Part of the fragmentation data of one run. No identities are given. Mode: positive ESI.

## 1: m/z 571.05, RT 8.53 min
485.3135 (50%)
513.2117 (49%)
515.2140 (48%)
515.2299 (45%)
515.2490 (41%)
517.2106 (43%)
521.2699 (45%)
521.2891 (100%)
521.2955 (88%)
521.3051 (49%)
523.2782 (48%)
523.2878 (43%)
527.2419 (44%)
527.2484 (40%)
529.2133 (42%)
529.2326 (42%)
531.2141 (45%)
533.2318 (41%)
543.2104 (42%)
543.2267 (50%)
543.2399 (48%)
543.2726 (41%)
551.2032 (50%)
555.2216 (43%)
555.2314 (48%)
557.2146 (43%)
559.2445 (46%)
561.2581 (42%)

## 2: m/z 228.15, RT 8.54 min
55.0534 (56%)
79.0521 (51%)
81.0681 (50%)
91.0524 (80%)
93.0687 (52%)
105.0684 (100%)
107.0839 (54%)
115.0509 (40%)
115.0539 (51%)
117.0684 (55%)
119.0834 (92%)
121.0662 (36%)
128.0595 (45%)
129.0671 (57%)
131.0844 (72%)
133.0995 (45%)
135.0778 (39%)
141.0669 (50%)
142.0758 (46%)
143.0849 (54%)
145.0952 (38%)
145.1003 (58%)
155.0842 (42%)
157.0976 (46%)
157.1029 (37%)
159.1152 (50%)
171.1142 (38%)
194.0962 (36%)

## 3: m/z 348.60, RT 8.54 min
58.0641 (97%)
105.0684 (69%)
107.0839 (72%)
119.0819 (77%)
119.0849 (92%)
123.0779 (71%)
131.0844 (72%)
133.1012 (100%)
135.0778 (93%)
145.0969 (75%)
149.0927 (69%)
161.0957 (85%)
171.1179 (68%)
173.0958 (96%)
197.0941 (67%)
197.1315 (67%)
205.1205 (99%)
215.1398 (66%)
241.1613 (71%)
257.1534 (77%)
329.1727 (72%)
331.1521 (69%)
331.1980 (72%)
333.1681 (88%)
343.1452 (72%)
345.1583 (70%)
345.1635 (69%)
345.1687 (73%)

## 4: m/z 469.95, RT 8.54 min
441.1799 (39%)
443.1636 (32%)
443.1813 (31%)
443.2108 (37%)
445.1932 (32%)
445.2198 (35%)
447.1710 (33%)
451.1815 (33%)
455.2250 (100%)
456.2109 (33%)
457.1859 (36%)
457.2249 (40%)
459.1812 (33%)
459.1992 (32%)
461.1837 (29%)

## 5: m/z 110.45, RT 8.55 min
51.0209 (10%)
55.0523 (9%)
57.0682 (5%)
58.0640 (100%)
59.0718 (37%)
59.0739 (23%)
62.9273 (34%)
64.9251 (8%)
64.9274 (5%)
65.0360 (10%)
65.0394 (9%)
67.0518 (6%)
77.0368 (17%)
79.0533 (6%)
91.0537 (11%)
93.0430 (6%)
93.0457 (5%)
105.0669 (6%)

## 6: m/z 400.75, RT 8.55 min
152.1039 (63%)
179.1165 (89%)
204.1384 (57%)
205.1344 (100%)
289.1931 (61%)
373.1671 (71%)
373.1970 (49%)
374.2472 (68%)
375.1739 (69%)
375.1929 (57%)
385.1642 (59%)
387.1725 (70%)
389.1749 (77%)
389.1860 (82%)
391.1825 (50%)
395.1741 (52%)

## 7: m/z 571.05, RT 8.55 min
319.9845 (100%)
515.2296 (87%)
515.2392 (67%)
517.2135 (94%)
521.2375 (95%)
521.2760 (70%)
523.2779 (69%)
525.2193 (68%)
527.1901 (96%)
527.2159 (70%)
527.2320 (83%)
529.1871 (74%)
529.2097 (65%)
529.2162 (68%)
529.2259 (65%)
529.2324 (86%)
531.2268 (64%)
531.2365 (69%)
539.1867 (73%)
541.2064 (65%)
541.2357 (83%)
541.2422 (84%)
543.2167 (66%)
543.2232 (72%)
545.2144 (66%)
555.2543 (67%)
557.2441 (76%)
567.2199 (64%)

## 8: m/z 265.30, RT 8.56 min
93.0091 (47%)
105.0655 (52%)
109.0613 (41%)
119.0818 (66%)
119.0849 (59%)
119.0879 (47%)
129.0670 (46%)
131.0827 (49%)
131.0859 (48%)
142.0757 (42%)
143.0831 (66%)
145.0968 (52%)
145.1002 (53%)
147.0786 (40%)
155.0841 (49%)
157.0993 (65%)
157.1046 (42%)
159.1133 (42%)
161.0974 (41%)
169.0983 (47%)
171.1141 (38%)
173.0957 (45%)
175.0906 (54%)
185.0930 (50%)
199.1073 (40%)
257.1646 (100%)
257.1690 (66%)
257.1736 (43%)

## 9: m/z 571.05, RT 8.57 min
319.9845 (96%)
319.9895 (100%)
513.2050 (73%)
513.2114 (70%)
513.2241 (58%)
515.2041 (65%)
515.2583 (62%)
517.2039 (92%)
517.2135 (58%)
517.2198 (61%)
523.1783 (75%)
523.2426 (61%)
525.2257 (65%)
527.2320 (61%)
529.2097 (60%)
529.2259 (58%)
529.2420 (58%)
531.2268 (92%)
531.2559 (65%)
541.2161 (61%)
541.2422 (82%)
543.2461 (59%)
543.2526 (59%)
545.2209 (60%)
547.2255 (86%)
557.2144 (58%)
559.2542 (61%)
559.2674 (62%)

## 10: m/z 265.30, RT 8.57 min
55.0523 (55%)
105.0684 (82%)
119.0850 (100%)
129.0655 (72%)
129.0687 (71%)
131.0844 (66%)
131.0876 (58%)
133.0995 (68%)
143.0815 (89%)
143.0849 (80%)
145.0986 (79%)
145.1020 (86%)
147.0770 (69%)
155.0825 (55%)
155.0860 (63%)
157.0977 (83%)
157.1030 (63%)
159.0780 (70%)
159.1170 (94%)
169.1002 (62%)
171.1124 (62%)
171.1161 (63%)
173.0921 (62%)
175.0851 (59%)
175.0925 (71%)
183.1122 (59%)
257.1670 (73%)
257.1737 (71%)

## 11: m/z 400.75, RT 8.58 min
179.1128 (63%)
204.1345 (77%)
205.1306 (81%)
373.1566 (67%)
373.1755 (59%)
374.2475 (56%)
375.1796 (87%)
377.1889 (60%)
381.1690 (51%)
383.1476 (49%)
385.1699 (49%)
387.1783 (100%)
389.1641 (78%)
389.1945 (78%)
391.1716 (53%)
397.2057 (47%)
399.1498 (46%)
399.1807 (50%)

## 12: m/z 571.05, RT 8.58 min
319.9872 (64%)
513.2022 (80%)
513.2404 (64%)
515.2108 (67%)
517.2202 (60%)
523.2269 (56%)
525.2036 (54%)
525.2390 (56%)
527.2130 (58%)
527.2355 (65%)
529.2359 (64%)
531.2272 (55%)
531.2498 (53%)
533.2092 (51%)
539.2229 (72%)
539.2588 (51%)
541.2394 (79%)
543.2269 (80%)
543.2563 (67%)
545.2213 (56%)
547.2390 (51%)
555.2480 (100%)
557.1882 (65%)
557.2313 (61%)
559.2080 (56%)
559.2412 (61%)

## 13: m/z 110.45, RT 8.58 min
51.0220 (10%)
53.0379 (4%)
55.0534 (9%)
57.0332 (4%)
57.0693 (5%)
58.0641 (100%)
59.0718 (27%)
62.9274 (21%)
64.9263 (5%)
65.0349 (7%)
65.0372 (9%)
67.0519 (7%)
77.0369 (17%)
79.0521 (8%)
91.0538 (13%)
93.0430 (5%)
105.0684 (4%)

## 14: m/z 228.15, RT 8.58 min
55.0534 (40%)
79.0521 (42%)
91.0538 (83%)
93.0674 (60%)
93.0701 (49%)
105.0670 (100%)
107.0825 (37%)
107.0854 (40%)
115.0524 (54%)
117.0653 (39%)
117.0684 (43%)
119.0850 (92%)
121.0632 (41%)
128.0596 (54%)
129.0687 (58%)
131.0828 (54%)
131.0860 (50%)
133.0995 (58%)
135.0779 (36%)
141.0686 (40%)
142.0758 (54%)
143.0832 (67%)
145.1003 (51%)
155.0842 (41%)
157.0994 (61%)
159.1152 (56%)
161.0958 (43%)
171.1161 (38%)

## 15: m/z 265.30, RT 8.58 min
105.0670 (95%)
105.0699 (83%)
107.0825 (64%)
119.0819 (97%)
119.0850 (100%)
121.0647 (61%)
129.0671 (59%)
131.0844 (74%)
133.0979 (62%)
140.0633 (54%)
140.0667 (57%)
142.0758 (59%)
143.0849 (72%)
145.0969 (88%)
145.1020 (68%)
155.0842 (60%)
157.0994 (82%)
159.0780 (59%)
159.1134 (52%)
161.0940 (58%)
169.1002 (80%)
171.1142 (68%)
173.0921 (60%)
173.0958 (69%)
175.1093 (56%)
187.1097 (57%)
187.1135 (52%)
257.1670 (65%)

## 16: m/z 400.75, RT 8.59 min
179.1166 (37%)
205.1326 (54%)
373.1593 (58%)
374.2420 (34%)
375.1415 (35%)
375.1741 (46%)
377.1508 (36%)
383.1806 (36%)
385.1699 (40%)
387.1451 (36%)
387.1755 (61%)
389.1530 (41%)
389.1641 (51%)
389.1807 (49%)
389.2029 (46%)
390.3558 (100%)
391.1800 (41%)
395.1688 (40%)
397.1582 (40%)
399.1779 (34%)

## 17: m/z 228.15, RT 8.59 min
55.0523 (50%)
67.0530 (44%)
79.0533 (51%)
81.0693 (49%)
91.0524 (57%)
93.0674 (66%)
95.0838 (45%)
105.0670 (82%)
105.0698 (82%)
107.0824 (57%)
115.0524 (55%)
117.0683 (42%)
119.0834 (100%)
121.0631 (46%)
128.0579 (47%)
128.0611 (52%)
129.0670 (65%)
131.0844 (63%)
133.1011 (49%)
142.0741 (49%)
142.0774 (42%)
143.0831 (64%)
145.0985 (62%)
147.0786 (42%)
157.0993 (65%)
159.1134 (53%)
161.0939 (41%)
171.1142 (42%)

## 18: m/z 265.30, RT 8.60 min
105.0670 (82%)
105.0698 (86%)
107.0824 (60%)
107.0853 (67%)
117.0668 (58%)
119.0818 (100%)
119.0864 (53%)
129.0654 (57%)
129.0686 (60%)
131.0860 (57%)
133.0979 (64%)
135.0778 (60%)
143.0831 (75%)
143.0865 (63%)
145.0951 (73%)
145.1019 (92%)
147.0769 (52%)
155.0807 (52%)
157.0993 (89%)
159.1151 (55%)
161.0939 (50%)
169.0965 (61%)
171.1123 (74%)
171.1160 (77%)
173.0939 (67%)
175.1110 (53%)
185.0930 (51%)
257.1646 (72%)

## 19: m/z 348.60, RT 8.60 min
107.0809 (53%)
109.0627 (51%)
119.0818 (82%)
119.0849 (49%)
133.0995 (63%)
135.0778 (57%)
145.0985 (70%)
145.1036 (49%)
157.1011 (63%)
161.0957 (48%)
173.0939 (71%)
183.1178 (61%)
187.1077 (53%)
197.1334 (48%)
253.1262 (51%)
283.1707 (52%)
329.1751 (59%)
331.1494 (63%)
331.1545 (69%)
331.1621 (59%)
331.1877 (53%)
333.1629 (71%)
333.1706 (56%)
335.1619 (54%)
341.1664 (52%)
343.1555 (100%)
343.1893 (56%)
345.1634 (65%)

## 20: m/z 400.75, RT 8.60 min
372.3406 (20%)
372.3514 (18%)
373.1564 (25%)
373.1618 (21%)
373.1672 (22%)
373.1726 (21%)
373.1971 (21%)
375.1386 (17%)
375.1739 (25%)
375.1821 (29%)
375.1902 (18%)
377.1860 (24%)
383.1502 (17%)
385.1615 (19%)
387.1615 (21%)
387.1725 (32%)
387.1836 (33%)
387.1919 (17%)
389.1500 (19%)
389.1583 (22%)
389.1916 (31%)
389.1971 (19%)
390.3584 (100%)
391.3630 (20%)
391.3714 (17%)
393.2120 (17%)
397.1664 (17%)
399.1805 (25%)

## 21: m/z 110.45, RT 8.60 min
51.0219 (7%)
55.0523 (9%)
57.0693 (5%)
58.0641 (100%)
59.0674 (4%)
59.0718 (29%)
62.9273 (29%)
64.9263 (7%)
65.0360 (13%)
67.0541 (8%)
77.0381 (19%)
79.0533 (11%)
88.0739 (4%)
91.0524 (15%)
93.0430 (6%)
103.0536 (4%)
103.9533 (5%)

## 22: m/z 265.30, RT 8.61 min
105.0641 (48%)
105.0684 (69%)
105.0713 (62%)
117.0668 (52%)
119.0849 (74%)
129.0670 (56%)
131.0827 (68%)
131.0860 (50%)
133.0946 (48%)
133.0995 (61%)
142.0774 (48%)
143.0831 (100%)
145.1002 (63%)
155.0824 (47%)
155.0859 (51%)
156.0892 (47%)
157.0958 (76%)
157.0993 (78%)
159.1169 (66%)
161.0939 (55%)
169.1020 (82%)
171.1123 (51%)
171.1160 (54%)
173.0957 (48%)
175.1129 (51%)
185.0969 (57%)
187.1077 (52%)
257.1668 (48%)

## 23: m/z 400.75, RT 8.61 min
354.3388 (18%)
372.3514 (19%)
373.1618 (15%)
373.1997 (9%)
375.1794 (11%)
375.2147 (9%)
377.1806 (10%)
383.1776 (10%)
385.1615 (12%)
387.1366 (9%)
387.1725 (15%)
389.1556 (10%)
389.1860 (12%)
389.1971 (11%)
390.3556 (100%)
391.1548 (12%)
391.1826 (14%)
391.3603 (22%)
399.1833 (12%)

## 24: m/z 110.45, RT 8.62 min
51.0209 (8%)
55.0534 (10%)
57.0693 (5%)
58.0641 (100%)
59.0718 (32%)
62.9284 (27%)
64.9263 (7%)
65.0372 (12%)
67.0530 (7%)
67.0564 (4%)
77.0381 (20%)
79.0521 (8%)
91.0511 (10%)
91.0537 (12%)
91.0564 (7%)
93.0430 (6%)
93.0470 (5%)
105.0684 (6%)
105.0727 (4%)

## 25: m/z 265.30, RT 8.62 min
91.0524 (65%)
105.0684 (92%)
107.0838 (61%)
119.0849 (100%)
129.0686 (53%)
131.0811 (53%)
131.0860 (66%)
133.0979 (63%)
135.0794 (54%)
142.0741 (54%)
143.0815 (48%)
143.0865 (73%)
145.0968 (79%)
145.1019 (77%)
147.0769 (49%)
155.0859 (68%)
156.0892 (56%)
157.0958 (68%)
157.1011 (79%)
159.0797 (64%)
159.1151 (67%)
169.0983 (51%)
169.1020 (49%)
171.1142 (62%)
173.0921 (52%)
173.0976 (56%)
187.1096 (55%)
201.1250 (49%)

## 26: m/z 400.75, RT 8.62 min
354.3308 (15%)
372.3541 (21%)
373.1564 (11%)
375.1794 (11%)
377.2024 (10%)
383.1419 (8%)
385.1697 (12%)
387.1725 (13%)
389.1833 (14%)
389.1943 (13%)
390.3584 (100%)
391.1603 (10%)
391.1770 (9%)
391.3630 (19%)
399.1748 (11%)

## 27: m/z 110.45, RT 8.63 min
51.0199 (4%)
51.0219 (9%)
55.0502 (6%)
55.0534 (10%)
57.0693 (5%)
58.0641 (100%)
59.0718 (30%)
62.9273 (31%)
64.9263 (7%)
65.0360 (13%)
67.0530 (9%)
67.0553 (4%)
77.0368 (15%)
79.0533 (9%)
81.0680 (4%)
91.0537 (12%)
93.0416 (7%)
105.0670 (5%)

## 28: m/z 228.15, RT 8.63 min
69.0284 (5%)
70.0363 (13%)
76.0898 (18%)
91.0524 (7%)
93.0687 (5%)
101.0850 (6%)
101.0879 (6%)
102.0925 (15%)
105.0051 (29%)
107.0025 (8%)
119.0818 (8%)
119.0849 (8%)
129.0670 (4%)
131.0827 (6%)
133.0979 (5%)
134.1478 (39%)
137.0625 (42%)
139.0583 (10%)
143.0831 (5%)
145.1019 (5%)
159.1169 (5%)
176.1678 (6%)
180.0910 (5%)
212.1460 (100%)
213.1409 (5%)
213.1471 (7%)
213.1532 (5%)
214.1443 (25%)

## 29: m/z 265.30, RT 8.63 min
105.0684 (94%)
107.0838 (74%)
119.0834 (88%)
128.0611 (54%)
129.0686 (71%)
131.0779 (50%)
131.0827 (68%)
131.0860 (72%)
133.0979 (61%)
135.0761 (53%)
141.0685 (48%)
143.0831 (77%)
145.0968 (79%)
145.1019 (68%)
155.0842 (65%)
157.0993 (68%)
157.1029 (76%)
159.1151 (81%)
161.0939 (55%)
169.0983 (66%)
169.1020 (56%)
171.1123 (59%)
173.0939 (59%)
181.0984 (55%)
183.1159 (59%)
191.0687 (100%)
191.0726 (71%)
213.1266 (59%)

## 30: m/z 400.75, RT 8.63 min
95.0852 (8%)
354.3308 (15%)
354.3441 (9%)
372.3433 (19%)
373.1591 (9%)
373.1943 (10%)
375.1685 (9%)
375.1821 (11%)
377.1588 (11%)
379.1762 (8%)
383.1804 (8%)
385.1615 (11%)
387.1780 (13%)
389.1611 (11%)
389.1943 (12%)
390.3584 (100%)
391.1687 (10%)
391.2020 (10%)
391.3603 (18%)
399.1776 (10%)

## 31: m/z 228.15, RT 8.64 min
70.0363 (14%)
76.0911 (21%)
101.0866 (8%)
102.0911 (14%)
105.0066 (30%)
107.0026 (8%)
119.0835 (4%)
134.1479 (43%)
137.0626 (43%)
139.0601 (12%)
176.1661 (4%)
176.1717 (6%)
180.0912 (5%)
212.1483 (100%)
213.1473 (6%)
214.1445 (28%)

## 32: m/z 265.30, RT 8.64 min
93.0688 (58%)
105.0656 (85%)
107.0825 (70%)
117.0684 (78%)
119.0820 (83%)
119.0850 (100%)
131.0829 (58%)
133.0980 (71%)
135.0795 (67%)
143.0816 (74%)
143.0867 (60%)
145.1004 (83%)
155.0808 (60%)
155.0843 (71%)
157.0995 (99%)
159.0781 (56%)
159.1153 (96%)
169.1003 (54%)
171.1143 (68%)
173.0959 (76%)
173.1310 (56%)
175.1075 (54%)
185.1295 (66%)
187.1098 (56%)
191.0650 (77%)
191.0689 (59%)
191.0728 (73%)
201.1272 (55%)

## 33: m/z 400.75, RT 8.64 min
354.3391 (17%)
372.3409 (15%)
372.3518 (18%)
373.1622 (16%)
373.1676 (14%)
373.1757 (12%)
373.2001 (19%)
375.1607 (13%)
375.1743 (16%)
377.1919 (12%)
383.1835 (12%)
385.1591 (12%)
385.1646 (12%)
387.1702 (18%)
387.1757 (14%)
387.1840 (15%)
389.1532 (13%)
389.1588 (14%)
389.1920 (19%)
390.3532 (72%)
390.3588 (100%)
391.1552 (12%)
391.2107 (14%)
391.3551 (12%)
391.3607 (17%)
391.3662 (17%)
399.1696 (12%)
399.1865 (12%)

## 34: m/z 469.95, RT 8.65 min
439.1980 (78%)
441.1831 (81%)
443.1520 (71%)
443.1993 (90%)
445.1757 (96%)
445.1935 (89%)
447.1950 (86%)
449.2160 (76%)
455.2103 (86%)
455.2373 (83%)
457.1802 (88%)
457.2162 (76%)
459.2025 (100%)
461.1810 (80%)
461.2082 (81%)
463.1880 (75%)

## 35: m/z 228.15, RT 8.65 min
69.0296 (4%)
70.0352 (16%)
76.0911 (21%)
101.0866 (7%)
102.0926 (18%)
105.0066 (33%)
107.0026 (8%)
134.1479 (49%)
137.0626 (41%)
139.0584 (11%)
176.1698 (8%)
180.0912 (5%)
212.1463 (100%)
213.1473 (5%)
214.1445 (26%)

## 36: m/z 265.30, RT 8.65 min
105.0656 (100%)
105.0685 (82%)
107.0825 (60%)
119.0835 (86%)
121.0648 (59%)
129.0656 (59%)
131.0829 (64%)
131.0861 (59%)
133.0996 (83%)
135.0795 (59%)
141.0670 (64%)
143.0799 (68%)
143.0850 (64%)
143.0883 (72%)
145.0987 (81%)
155.0843 (62%)
157.0960 (81%)
157.0995 (94%)
159.1153 (98%)
169.0967 (63%)
171.0813 (58%)
171.1125 (76%)
171.1162 (56%)
173.0922 (72%)
187.1098 (62%)
191.0670 (77%)
191.0709 (91%)
213.0899 (59%)

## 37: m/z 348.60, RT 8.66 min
107.0811 (50%)
107.0840 (46%)
109.0614 (51%)
123.0764 (63%)
131.0845 (49%)
133.1012 (51%)
137.0922 (48%)
149.0945 (54%)
151.0705 (55%)
157.1013 (53%)
161.0923 (61%)
161.0958 (47%)
171.1143 (49%)
185.1276 (48%)
187.1079 (50%)
187.1136 (56%)
201.1272 (51%)
225.1243 (46%)
331.1497 (58%)
331.1574 (65%)
333.1325 (52%)
333.1607 (58%)
333.1709 (51%)
335.1751 (50%)
335.1803 (46%)
343.1559 (60%)
345.1585 (64%)
345.1689 (100%)

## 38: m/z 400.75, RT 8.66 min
373.1622 (43%)
373.1947 (31%)
375.1716 (35%)
377.1700 (25%)
377.1973 (33%)
383.1451 (28%)
385.1646 (35%)
387.1729 (39%)
389.1532 (34%)
389.1892 (52%)
390.3560 (100%)
391.1635 (34%)
391.2079 (28%)
393.1790 (25%)
399.1781 (32%)

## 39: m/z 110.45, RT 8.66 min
51.0210 (8%)
53.0369 (5%)
55.0524 (11%)
57.0693 (4%)
58.0641 (100%)
59.0718 (33%)
62.9274 (32%)
64.9252 (6%)
65.0372 (12%)
67.0519 (9%)
77.0369 (15%)
79.0534 (10%)
91.0525 (14%)
91.0552 (8%)
93.0417 (5%)
93.0444 (7%)
105.0671 (4%)

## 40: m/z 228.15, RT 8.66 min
70.0363 (15%)
76.0911 (19%)
101.0851 (8%)
102.0911 (14%)
105.0066 (31%)
107.0026 (7%)
119.0819 (5%)
134.1479 (43%)
137.0626 (41%)
139.0584 (11%)
176.1679 (6%)
176.1717 (6%)
180.0893 (5%)
211.1394 (5%)
211.1435 (4%)
212.1483 (100%)
213.1473 (7%)
213.1514 (5%)
214.1445 (26%)

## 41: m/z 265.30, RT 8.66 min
105.0671 (67%)
105.0699 (60%)
107.0825 (47%)
119.0804 (47%)
119.0850 (64%)
129.0640 (46%)
129.0688 (46%)
131.0829 (60%)
133.0996 (47%)
135.0779 (50%)
141.0687 (49%)
142.0792 (52%)
143.0816 (73%)
143.0850 (70%)
145.1003 (79%)
147.0787 (49%)
156.0912 (47%)
157.0977 (76%)
159.1135 (56%)
159.1171 (63%)
163.1101 (54%)
169.0985 (59%)
171.1161 (50%)
173.0959 (54%)
183.1180 (49%)
185.1314 (49%)
187.1079 (68%)
191.0689 (100%)

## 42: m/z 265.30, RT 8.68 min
105.0671 (82%)
107.0825 (73%)
117.0684 (49%)
119.0835 (73%)
119.0881 (42%)
129.0688 (42%)
131.0813 (61%)
131.0861 (56%)
133.0996 (69%)
141.0670 (43%)
143.0833 (70%)
145.0986 (100%)
155.0861 (57%)
157.0942 (42%)
157.0995 (94%)
157.1048 (47%)
159.0763 (43%)
159.0799 (63%)
159.1135 (50%)
159.1171 (43%)
161.0994 (42%)
169.1021 (51%)
171.1125 (62%)
173.0922 (45%)
183.1142 (42%)
191.0670 (44%)
191.0709 (50%)
201.1272 (58%)

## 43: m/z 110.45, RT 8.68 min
51.0210 (6%)
51.0240 (7%)
55.0534 (8%)
58.0641 (100%)
59.0718 (29%)
62.9274 (24%)
64.9252 (6%)
65.0361 (8%)
65.0383 (10%)
67.0530 (6%)
67.0553 (5%)
77.0381 (12%)
79.0521 (9%)
91.0524 (10%)
93.0430 (5%)
93.0471 (4%)

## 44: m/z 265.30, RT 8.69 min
105.0684 (67%)
105.0713 (59%)
119.0834 (100%)
128.0611 (52%)
131.0828 (67%)
131.0860 (92%)
133.0979 (65%)
133.1012 (56%)
135.0811 (54%)
143.0832 (95%)
145.0969 (78%)
145.1003 (78%)
147.0787 (61%)
155.0807 (63%)
156.0911 (52%)
157.1012 (84%)
159.0762 (55%)
159.1134 (52%)
161.0957 (56%)
171.1142 (61%)
173.0921 (61%)
173.0977 (55%)
175.1074 (53%)
175.1111 (63%)
183.1141 (80%)
187.1097 (57%)
199.1075 (64%)
201.1291 (58%)

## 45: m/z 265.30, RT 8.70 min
105.0699 (100%)
119.0819 (94%)
119.0865 (67%)
129.0703 (53%)
131.0828 (88%)
131.0860 (96%)
133.0995 (61%)
141.0686 (54%)
142.0758 (56%)
143.0815 (83%)
143.0849 (93%)
145.0969 (93%)
145.1003 (73%)
155.0825 (57%)
156.0928 (56%)
157.0977 (80%)
159.0780 (55%)
159.0816 (53%)
159.1152 (70%)
169.0984 (62%)
169.1039 (52%)
171.1161 (68%)
171.1197 (63%)
173.0958 (61%)
183.1141 (97%)
185.1351 (56%)
199.1075 (51%)
213.1267 (55%)

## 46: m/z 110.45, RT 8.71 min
51.0210 (6%)
55.0534 (9%)
58.0641 (100%)
59.0718 (26%)
62.9274 (29%)
64.9252 (7%)
65.0372 (10%)
67.0519 (8%)
77.0356 (15%)
77.0381 (13%)
77.0406 (9%)
79.0521 (10%)
91.0511 (10%)
91.0538 (12%)
93.0430 (7%)
105.0684 (4%)

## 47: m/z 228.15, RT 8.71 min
55.0513 (59%)
55.0534 (76%)
57.0682 (66%)
67.0530 (49%)
79.0521 (58%)
79.0546 (50%)
81.0668 (48%)
91.0524 (100%)
93.0674 (73%)
95.0839 (52%)
105.0670 (94%)
105.0699 (79%)
107.0839 (63%)
115.0524 (53%)
117.0668 (52%)
119.0849 (96%)
129.0687 (77%)
131.0812 (62%)
131.0844 (67%)
133.0995 (60%)
134.1462 (62%)
137.0625 (60%)
143.0815 (73%)
143.0865 (52%)
145.0986 (77%)
157.0994 (58%)
209.1531 (91%)
212.1461 (100%)

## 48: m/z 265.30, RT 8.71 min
69.0681 (41%)
105.0684 (100%)
107.0839 (66%)
117.0668 (40%)
119.0834 (82%)
129.0671 (57%)
129.0703 (41%)
131.0844 (64%)
133.0963 (47%)
133.1012 (40%)
135.0795 (45%)
142.0758 (40%)
143.0782 (38%)
143.0832 (66%)
143.0865 (42%)
145.0986 (48%)
149.0944 (42%)
155.0807 (47%)
155.0842 (43%)
157.0976 (93%)
159.1170 (40%)
159.1205 (39%)
169.0984 (51%)
171.1124 (46%)
171.1160 (49%)
173.0939 (69%)
187.1097 (48%)
197.0961 (41%)

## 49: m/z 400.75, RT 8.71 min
189.0889 (49%)
373.1565 (70%)
373.1809 (57%)
373.1917 (58%)
373.2053 (52%)
375.1713 (68%)
375.1904 (70%)
385.1644 (52%)
387.1367 (48%)
387.1754 (100%)
389.1945 (85%)
391.1743 (74%)
391.2132 (65%)
393.1982 (52%)
397.1609 (50%)
399.1750 (52%)

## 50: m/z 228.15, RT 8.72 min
55.0534 (54%)
57.0693 (57%)
77.0369 (39%)
79.0533 (47%)
81.0681 (45%)
91.0511 (68%)
91.0538 (78%)
93.0674 (50%)
95.0866 (40%)
105.0684 (94%)
107.0839 (43%)
115.0539 (48%)
117.0684 (42%)
119.0849 (100%)
128.0627 (53%)
129.0671 (68%)
131.0828 (53%)
133.0979 (41%)
133.1012 (48%)
135.0811 (40%)
142.0758 (44%)
142.0791 (47%)
143.0832 (53%)
145.1003 (68%)
155.0842 (51%)
157.0994 (53%)
159.1170 (42%)
209.1531 (81%)

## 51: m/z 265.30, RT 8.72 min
88.0200 (48%)
105.0699 (94%)
107.0853 (53%)
117.0668 (51%)
119.0849 (86%)
129.0687 (49%)
131.0812 (76%)
131.0860 (62%)
133.0979 (50%)
135.0795 (54%)
141.0686 (53%)
142.0758 (50%)
143.0798 (65%)
143.0865 (72%)
145.0986 (100%)
145.1036 (51%)
147.0769 (69%)
155.0825 (60%)
155.0842 (60%)
157.1012 (89%)
159.0762 (54%)
159.1116 (65%)
159.1152 (53%)
170.1057 (53%)
171.1124 (59%)
173.0939 (50%)
183.1160 (58%)
185.0931 (48%)

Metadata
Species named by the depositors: Water
Material: drinking water passive sampler extract
Method: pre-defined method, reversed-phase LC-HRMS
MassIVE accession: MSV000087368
